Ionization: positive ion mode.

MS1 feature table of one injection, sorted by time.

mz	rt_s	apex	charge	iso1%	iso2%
116.980	440	7.1e0	-	-	-
143.041	440	1.1e1	-	-	-
100.516	442	1.5e1	-	-	-
236.932	443	9.5e0	-	-	-
115.970	443	1.5e1	-	-	-
467.249	443	1.4e1	-	-	-
159.971	443	1.3e1	-	-	-
432.085	444	1.8e1	-	-	-
127.036	444	9.1e0	-	-	-
199.996	444	7.1e0	-	-	-
290.072	445	1.0e1	-	-	-
184.989	445	9.2e0	-	-	-
110.023	446	2.5e1	-	-	-
111.986	446	2.4e1	-	-	-
169.983	446	1.7e1	-	-	-
117.940	446	1.0e1	-	-	-
301.969	446	7.1e0	-	-	-
139.990	446	1.7e1	-	-	-
112.964	446	1.4e1	-	-	-
171.996	447	1.3e1	-	-	-
100.512	447	1.2e1	-	-	-
158.004	448	3.9e1	-	-	-
241.882	448	1.1e1	-	-	-
186.956	448	4.5e1	-	-	-
130.014	449	1.7e1	-	-	-
258.882	449	7.8e0	-	-	-
114.978	450	8.1e0	-	-	-
156.963	451	1.1e1	-	-	-
287.050	451	7.1e0	-	-	-
159.966	451	1.3e1	-	-	-
121.104	451	7.1e0	-	-	-
147.118	452	5.8e1	-	-	-
112.021	452	3.1e1	-	-	-
100.514	452	1.6e1	-	-	-
115.968	452	1.8e1	-	-	-
111.523	452	1.4e1	-	-	-
112.964	452	1.4e1	-	-	-
123.118	452	1.0e1	-	-	-
102.095	453	7.1e0	-	-	-
449.240	453	9.1e0	-	-	-
467.237	455	1.3e1	-	-	-
712.354	455	5.1e1	-	-	-
267.061	455	4.8e1	-	-	-
367.143	455	3.1e1	-	-	-
133.106	456	4.2e1	-	-	-
179.145	456	3.7e1	-	-	-
389.145	456	3.6e1	-	-	-
259.198	456	3.1e1	-	-	-
426.151	456	2.9e1	-	-	-
313.227	456	2.0e1	-	-	-
337.182	456	1.7e1	-	-	-
279.219	456	1.5e1	-	-	-
109.109	456	9.1e0	-	-	-
135.120	456	3.9e1	-	-	-
369.184	456	3.0e1	-	-	-
257.219	457	2.2e1	-	-	-
147.123	457	1.8e1	-	-	-
154.990	458	1.6e1	-	-	-
111.984	458	2.2e1	-	-	-
115.971	458	1.8e1	-	-	-
158.003	459	3.3e1	-	-	-
114.965	459	7.1e0	-	-	-
171.989	459	1.1e1	-	-	-
309.198	460	8.1e0	-	-	-
113.016	460	8.1e0	-	-	-
109.104	461	1.1e1	-	-	-
112.960	461	1.0e1	-	-	-
273.072	461	4.2e1	-	-	-
752.267	461	3.1e1	-	-	-
280.089	461	2.3e1	-	-	-
598.277	461	2.3e1	-	-	-
309.091	461	1.8e1	-	-	-
137.135	462	5.4e1	-	-	-
135.121	462	4.3e1	-	-	-
105.076	462	3.6e1	-	-	-
227.118	462	3.1e1	-	-	-
121.104	462	3.0e1	-	-	-
754.254	462	2.0e1	-	-	-
107.090	462	1.7e1	-	-	-
119.089	462	5.3e1	-	-	-
133.105	462	4.4e1	-	-	-
273.076	462	4.3e1	-	-	-
538.126	462	2.1e1	-	-	-
113.099	462	1.0e1	-	-	-
169.978	466	2.4e1	-	-	-
241.878	466	1.3e1	-	-	-
111.984	466	2.1e1	-	-	-
130.012	466	1.7e1	-	-	-
158.006	467	3.3e1	-	-	-
139.989	467	1.8e1	-	-	-
337.257	468	7.1e0	-	-	-
156.968	468	1.0e1	-	-	-
149.955	468	9.3e0	-	-	-
467.255	469	1.9e1	-	-	-
449.252	469	1.1e1	-	-	-
145.928	469	8.1e0	-	-	-
171.993	471	1.6e1	-	-	-
130.015	471	1.6e1	-	-	-
130.008	471	1.6e1	-	-	-
111.986	472	2.3e1	-	-	-
112.963	472	1.4e1	-	-	-
184.979	473	1.1e1	-	-	-
113.019	473	1.1e1	-	-	-
153.985	473	7.1e0	-	-	-
552.295	473	3.1e1	-	-	-
158.008	473	2.8e1	-	-	-
169.976	474	1.4e1	-	-	-
112.020	474	3.8e1	-	-	-
102.020	474	1.6e1	-	-	-
112.968	474	1.4e1	-	-	-
143.038	475	7.1e0	-	-	-
681.213	475	1.4e1	-	-	-
505.251	476	3.4e1	-	-	-
680.234	476	2.6e1	-	-	-
139.991	476	1.9e1	-	-	-
156.967	476	1.0e1	-	-	-
623.224	476	8.1e0	-	-	-
111.992	476	2.9e1	-	-	-
284.235	476	1.2e1	-	-	-
283.236	477	4.5e1	-	-	-
513.258	477	3.7e1	-	-	-
640.209	477	2.9e1	-	-	-
115.974	477	1.6e1	-	-	-
312.109	477	1.8e1	-	-	-
114.973	478	1.2e1	-	-	-
299.231	478	3.3e1	-	-	-
485.263	478	3.0e1	-	-	-
130.012	479	1.7e1	-	-	-
102.019	480	1.4e1	-	-	-
140.958	480	9.1e0	-	-	-
111.989	480	2.8e1	-	-	-
126.963	481	8.1e0	-	-	-
100.018	481	7.1e0	-	-	-
110.025	482	2.1e1	-	-	-
171.995	482	1.5e1	-	-	-
116.985	482	7.4e0	-	-	-
131.973	482	7.1e0	-	-	-
111.525	482	1.3e1	-	-	-
115.973	483	1.8e1	-	-	-
158.003	483	3.5e1	-	-	-
124.963	483	8.1e0	-	-	-
301.244	484	3.3e1	-	-	-
449.243	485	1.4e1	-	-	-
145.929	485	8.1e0	-	-	-
112.963	485	1.8e1	-	-	-
100.514	485	1.8e1	-	-	-
139.990	487	1.9e1	-	-	-
159.966	487	1.6e1	-	-	-
102.100	487	9.1e0	-	-	-
116.977	487	9.1e0	-	-	-
113.017	489	1.2e1	-	-	-
126.966	489	8.1e0	-	-	-
139.995	489	1.7e1	-	-	-
130.016	489	1.6e1	-	-	-
142.997	489	7.6e0	-	-	-
149.954	490	6.4e0	-	-	-
182.981	491	1.6e1	-	-	-
112.022	491	3.1e1	-	-	-
467.246	491	2.3e1	1	22	-
169.977	491	1.8e1	-	-	-
154.990	492	1.9e1	-	-	-
538.166	494	8.1e0	-	-	-
111.987	494	2.6e1	-	-	-
145.932	495	7.1e0	-	-	-
112.019	496	3.5e1	-	-	-
112.522	496	9.0e0	-	-	-
159.965	497	1.2e1	-	-	-
130.011	497	2.1e1	-	-	-
184.982	497	1.8e1	-	-	-
158.004	498	3.4e1	-	-	-
250.171	499	2.4e1	-	-	-
139.990	499	1.9e1	-	-	-
141.963	501	4.6e1	-	-	-
139.988	501	2.0e1	-	-	-
114.974	502	1.3e1	-	-	-
111.985	503	1.9e1	-	-	-
130.012	504	1.9e1	-	-	-
111.524	504	1.5e1	-	-	-
417.202	504	8.1e0	-	-	-
102.022	505	1.5e1	-	-	-
258.882	505	1.0e1	-	-	-
182.986	506	1.5e1	-	-	-
636.182	506	1.2e1	-	-	-
187.964	506	7.1e0	-	-	-
158.006	507	3.1e1	-	-	-
159.968	507	1.8e1	-	-	-
228.196	507	1.0e1	-	-	-
169.985	508	1.6e1	-	-	-
165.990	508	9.9e0	-	-	-
143.043	510	9.1e0	-	-	-
139.990	510	2.1e1	-	-	-
271.170	510	1.1e1	-	-	-
100.515	511	2.0e1	-	-	-
265.101	511	2.4e1	-	-	-
142.971	511	9.8e0	-	-	-
117.965	513	1.0e1	-	-	-
313.258	514	1.6e1	-	-	-
130.013	514	2.3e1	-	-	-
159.965	514	2.2e1	-	-	-
128.955	516	5.7e1	-	-	-
467.250	516	3.1e1	-	-	-
126.962	516	8.8e0	-	-	-
182.981	517	1.7e1	-	-	-
187.962	519	6.8e0	-	-	-
115.973	519	2.1e1	-	-	-
140.997	519	1.2e1	-	-	-
184.986	520	1.5e1	-	-	-
112.526	520	9.1e0	-	-	-
313.884	521	7.1e0	-	-	-
111.988	522	2.7e1	-	-	-
169.979	522	1.9e1	-	-	-
156.973	522	1.2e1	-	-	-
112.964	523	2.3e1	-	-	-
145.938	523	1.0e1	-	-	-
171.990	524	1.6e1	-	-	-
149.952	524	7.4e0	-	-	-
141.961	524	4.5e1	-	-	-
467.249	524	2.9e1	-	-	-
449.233	524	2.0e1	-	-	-
274.270	525	2.6e1	-	-	-
111.985	525	2.0e1	-	-	-
143.964	525	1.5e1	-	-	-
130.015	525	1.2e1	-	-	-
113.017	525	1.2e1	-	-	-
114.974	526	1.1e1	-	-	-
184.982	526	1.6e1	-	-	-
128.958	527	4.3e1	-	-	-
171.994	527	1.7e1	-	-	-
115.969	528	2.1e1	-	-	-
143.964	529	9.1e0	-	-	-
130.010	530	2.0e1	-	-	-
100.017	530	9.5e0	-	-	-
111.525	531	2.0e1	-	-	-
303.875	531	9.1e0	-	-	-
139.991	531	2.9e1	-	-	-
184.984	532	1.8e1	-	-	-
141.000	532	1.0e1	-	-	-
101.077	532	8.1e0	-	-	-
117.968	532	6.8e0	-	-	-
467.253	533	2.5e1	-	-	-
476.261	533	9.1e0	-	-	-
110.023	533	3.1e1	-	-	-
100.514	534	2.1e1	-	-	-
111.983	534	2.0e1	-	-	-
143.972	534	1.4e1	-	-	-
154.990	534	2.3e1	-	-	-
169.980	535	1.9e1	-	-	-
468.234	535	6.9e0	-	-	-
303.885	535	7.1e0	-	-	-
241.884	536	1.4e1	-	-	-
111.986	536	1.9e1	-	-	-
165.980	536	6.3e0	-	-	-
125.967	537	8.1e0	-	-	-
158.002	537	3.0e1	-	-	-
243.874	538	8.1e0	-	-	-
158.004	538	3.6e1	-	-	-
449.239	538	1.9e1	-	-	-
467.245	539	2.6e1	-	-	-
139.994	539	2.6e1	-	-	-
141.000	539	9.4e0	-	-	-
279.224	540	2.5e1	-	-	-
141.961	541	4.2e1	-	-	-
186.956	541	4.1e1	-	-	-
145.927	542	8.2e0	-	-	-
113.969	542	5.6e1	-	-	-
223.993	542	6.9e0	-	-	-
112.959	544	1.5e1	-	-	-
149.027	544	1.3e1	-	-	-
113.021	544	1.0e1	-	-	-
112.518	545	8.1e0	-	-	-
128.957	545	4.7e1	-	-	-
534.277	545	8.1e0	-	-	-
337.256	545	8.1e0	-	-	-
827.206	546	2.0e1	-	-	-
129.062	546	7.1e0	-	-	-
281.095	546	5.6e1	-	-	-
369.153	546	4.0e1	-	-	-
487.076	546	3.8e1	-	-	-
122.077	546	1.2e1	-	-	-
442.085	546	9.3e0	-	-	-
235.995	546	7.1e0	-	-	-
106.084	547	1.8e1	-	-	-
126.968	547	1.0e1	-	-	-
488.087	547	7.9e0	-	-	-
145.053	548	7.1e0	-	-	-
476.232	548	1.3e1	-	-	-
115.968	549	1.4e1	-	-	-
139.994	550	2.1e1	-	-	-
143.966	551	2.0e1	-	-	-
125.981	551	9.1e0	-	-	-
128.953	551	3.5e1	-	-	-
236.944	552	6.6e0	-	-	-
158.007	553	3.1e1	-	-	-
102.018	554	1.3e1	-	-	-
157.000	554	7.4e0	-	-	-
144.987	554	6.9e0	-	-	-
165.989	554	1.3e1	-	-	-
409.153	554	1.3e1	-	-	-
110.023	555	3.5e1	-	-	-
115.969	555	2.2e1	-	-	-
130.009	555	1.8e1	-	-	-
101.074	555	8.1e0	-	-	-
114.971	555	7.1e0	-	-	-
130.970	557	4.8e1	-	-	-
112.519	559	1.0e1	-	-	-
141.000	559	1.3e1	-	-	-
101.077	560	9.3e0	-	-	-
130.971	561	5.2e1	-	-	-
417.219	562	1.2e1	-	-	-
258.882	562	1.0e1	-	-	-
111.985	563	2.1e1	-	-	-
223.989	563	7.1e0	-	-	-
113.020	564	1.0e1	-	-	-
130.012	564	2.2e1	-	-	-
143.965	564	1.3e1	-	-	-
143.051	564	7.1e0	-	-	-
418.216	565	9.1e0	-	-	-
110.025	565	2.5e1	-	-	-
128.956	566	4.5e1	-	-	-
186.960	567	4.5e1	-	-	-
159.971	567	1.8e1	-	-	-
130.970	567	4.8e1	-	-	-
111.989	568	2.2e1	-	-	-
184.983	568	1.7e1	-	-	-
112.522	568	9.1e0	-	-	-
100.017	569	1.3e1	-	-	-
158.006	572	3.2e1	-	-	-
112.967	572	1.2e1	-	-	-
115.970	573	2.4e1	-	-	-
111.522	573	1.7e1	-	-	-
169.977	573	1.5e1	-	-	-
417.229	573	1.1e1	-	-	-
387.160	573	7.1e0	-	-	-
112.020	573	5.4e1	-	-	-
128.955	574	4.7e1	-	-	-
182.968	574	1.7e1	-	-	-
171.992	575	1.3e1	-	-	-
184.987	575	2.1e1	-	-	-
111.984	575	1.5e1	-	-	-
113.972	576	5.6e1	-	-	-
337.262	577	1.2e1	-	-	-
100.015	578	7.1e0	-	-	-
110.021	578	2.7e1	-	-	-
112.969	578	9.2e0	-	-	-
111.988	579	1.8e1	-	-	-
113.021	579	8.1e0	-	-	-
111.523	580	2.0e1	-	-	-
158.005	580	3.3e1	-	-	-
114.975	580	1.0e1	-	-	-
130.018	581	1.4e1	-	-	-
184.985	581	2.0e1	-	-	-
337.251	582	7.1e0	-	-	-
113.968	582	5.7e1	-	-	-
176.979	582	7.1e0	-	-	-
111.985	583	2.4e1	-	-	-
130.014	584	2.0e1	-	-	-
112.962	585	1.2e1	-	-	-
101.075	586	8.1e0	-	-	-
102.095	587	6.6e0	-	-	-
171.993	588	1.7e1	-	-	-
113.021	588	1.0e1	-	-	-
112.522	588	1.0e1	-	-	-
158.004	589	3.5e1	-	-	-
111.525	590	2.1e1	-	-	-
241.881	590	1.6e1	-	-	-
303.873	590	7.1e0	-	-	-
100.516	591	2.3e1	-	-	-
159.965	591	9.1e0	-	-	-
112.970	592	1.2e1	-	-	-
275.199	592	1.0e1	-	-	-
183.079	592	5.7e1	1	11	-
141.000	592	1.0e1	-	-	-
241.874	593	1.2e1	-	-	-
182.976	594	2.0e1	-	-	-
141.967	594	4.3e1	-	-	-
112.961	594	1.2e1	-	-	-
117.963	594	1.0e1	-	-	-
139.993	595	2.5e1	-	-	-
165.985	595	1.0e1	-	-	-
115.969	595	2.1e1	-	-	-
169.979	595	1.7e1	-	-	-
186.959	596	3.4e1	-	-	-
116.982	596	8.1e0	-	-	-
130.012	597	1.9e1	-	-	-
113.969	598	5.7e1	-	-	-
100.513	598	2.8e1	-	-	-
511.272	599	6.6e0	-	-	-
130.971	600	4.3e1	-	-	-
113.018	601	1.0e1	-	-	-
241.876	602	1.2e1	-	-	-
223.980	602	9.1e0	-	-	-
447.238	602	9.1e0	-	-	-
115.973	603	1.9e1	-	-	-
140.997	603	1.5e1	-	-	-
112.522	603	1.2e1	-	-	-
169.982	603	1.1e1	-	-	-
415.194	603	4.9e1	-	-	-
416.200	603	2.2e1	-	-	-
154.991	603	2.0e1	-	-	-
437.170	603	1.9e1	-	-	-
